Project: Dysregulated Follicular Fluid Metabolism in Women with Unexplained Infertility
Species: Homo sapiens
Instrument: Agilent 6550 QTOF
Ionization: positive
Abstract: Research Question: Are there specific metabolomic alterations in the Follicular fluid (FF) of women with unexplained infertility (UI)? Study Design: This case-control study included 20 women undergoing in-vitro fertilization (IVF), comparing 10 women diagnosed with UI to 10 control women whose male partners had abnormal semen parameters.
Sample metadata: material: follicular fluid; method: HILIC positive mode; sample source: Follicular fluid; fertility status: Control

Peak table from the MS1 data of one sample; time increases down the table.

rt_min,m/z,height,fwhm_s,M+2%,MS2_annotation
7.35,737.2805,1.9e5,12,-,
7.35,450.1905,1.2e5,12,-,
7.35,277.0597,7.9e4,16,-,
7.35,586.1644,5.5e4,12,-,
7.35,385.2074,3.6e4,12,-,
7.35,521.2262,3.1e4,12,-,
7.35,413.2153,3.0e4,16,-,
7.35,521.1643,1.6e4,12,-,
7.35,221.0937,1.6e4,12,-,
7.35,847.3715,1.4e4,12,-,
7.41,473.1560,3.7e4,16,-,
7.41,283.0677,3.2e4,19,-,
7.41,263.1038,2.5e4,670,-,
7.52,159.0749,8.7e4,12,-,
7.52,176.1018,3.1e4,16,-,
7.52,113.0698,1.2e4,13,-,
7.74,266.1188,2.5e4,130,-,
7.74,248.1107,1.3e4,14,-,
7.74,663.4476,1.3e4,134,-,
7.74,573.3190,1.2e4,137,-,
8.07,110.0700,3.0e4,101,-,
8.12,156.0755,4.5e4,94,-,
8.35,276.0868,1.4e4,90,-,
8.51,333.1065,3.1e4,604,-,
8.56,224.1292,1.3e4,707,-,
9.19,432.1493,1.6e4,607,-,
9.30,250.9856,3.9e4,61,-,
9.30,454.1184,2.6e4,313,-,
9.30,276.0999,1.8e4,295,-,
9.30,338.3388,1.2e4,192,-,
9.36,455.1157,1.3e5,307,9,
9.36,289.1191,2.0e4,614,-,
9.42,361.0922,3.0e4,51,12,
9.42,813.6769,1.5e4,92,-,
9.47,275.1032,1.2e5,564,-,
9.47,218.0824,2.3e4,600,-,
9.47,137.0422,1.6e4,57,-,
9.53,204.0672,1.0e5,544,4,
9.53,346.1403,2.8e4,534,-,
10.39,362.1713,1.3e4,707,-,
10.67,249.0748,1.6e5,580,-,
10.79,262.0698,3.4e4,594,-,
10.90,266.1039,1.9e4,213,-,
10.90,370.0495,1.6e4,573,-,
11.24,139.0491,5.7e4,30,-,C6H7N2O2+
11.51,176.0722,3.1e4,583,-,
11.68,235.0596,9.9e5,571,-,
11.80,266.1036,2.0e4,13,-,
11.80,266.1189,1.3e4,13,-,
11.91,236.0615,9.7e4,568,-,
11.91,214.0908,2.6e4,434,-,
12.13,212.0938,3.7e5,573,-,
12.35,309.1463,2.5e4,574,-,
12.35,437.2034,1.6e4,610,-,
12.47,237.0587,3.4e4,568,-,
12.47,426.0443,1.8e4,359,-,
12.80,366.1671,3.6e4,580,-,
12.80,380.1833,3.4e4,643,-,
13.13,136.0606,8.6e4,461,-,
13.18,350.0728,1.2e4,451,-,
13.45,348.0689,6.0e5,451,-,
13.45,451.2214,1.5e4,627,-,
13.57,144.1008,1.5e4,618,-,
13.84,151.0406,1.3e4,395,-,
14.49,148.0588,1.9e4,23,-,
14.49,130.0485,1.8e4,26,-,
15.10,251.0331,1.7e4,454,-,
15.32,276.1009,1.5e4,172,-,
15.38,135.0099,1.7e5,355,-,
15.59,159.0460,3.6e5,358,-,
15.59,191.0720,4.0e4,510,-,
15.71,116.9993,3.5e4,365,-,
15.76,177.0564,1.0e5,358,-,
15.81,161.0601,1.2e4,406,-,
16.09,136.0109,1.2e4,355,-,
16.15,121.0317,1.6e4,474,-,
16.21,266.1190,1.3e4,139,-,
16.31,137.0253,8.4e4,464,-,
16.31,131.0145,2.8e4,378,-,
16.31,133.0304,1.3e4,474,-,
16.37,295.1299,3.7e4,557,-,
16.53,274.2719,7.5e4,33,-,
16.53,302.3030,3.0e4,33,74,
16.53,310.1615,1.5e4,274,-,
16.59,230.2457,3.8e4,37,-,
16.59,284.3288,2.4e4,30,-,
16.59,330.3339,2.2e4,26,53,
16.59,258.2768,1.8e4,33,-,
16.64,338.3393,1.2e5,16,-,
16.64,391.2816,9.7e4,13,-,
16.64,609.2762,8.3e4,75,7,C33H41N2O9+
16.64,149.0247,7.1e4,314,-,
16.70,419.3122,4.3e4,16,-,
16.70,377.0016,3.8e4,33,47,
16.70,375.0036,1.9e4,36,-,
16.75,425.2630,1.2e4,16,-,
16.81,703.5682,1.6e4,17,-,
16.86,758.5634,4.0e4,13,-,PC 34:2; C42H80NO8P [M+H]+
16.86,782.5627,2.5e4,13,-,
16.86,516.4177,1.7e4,26,-,
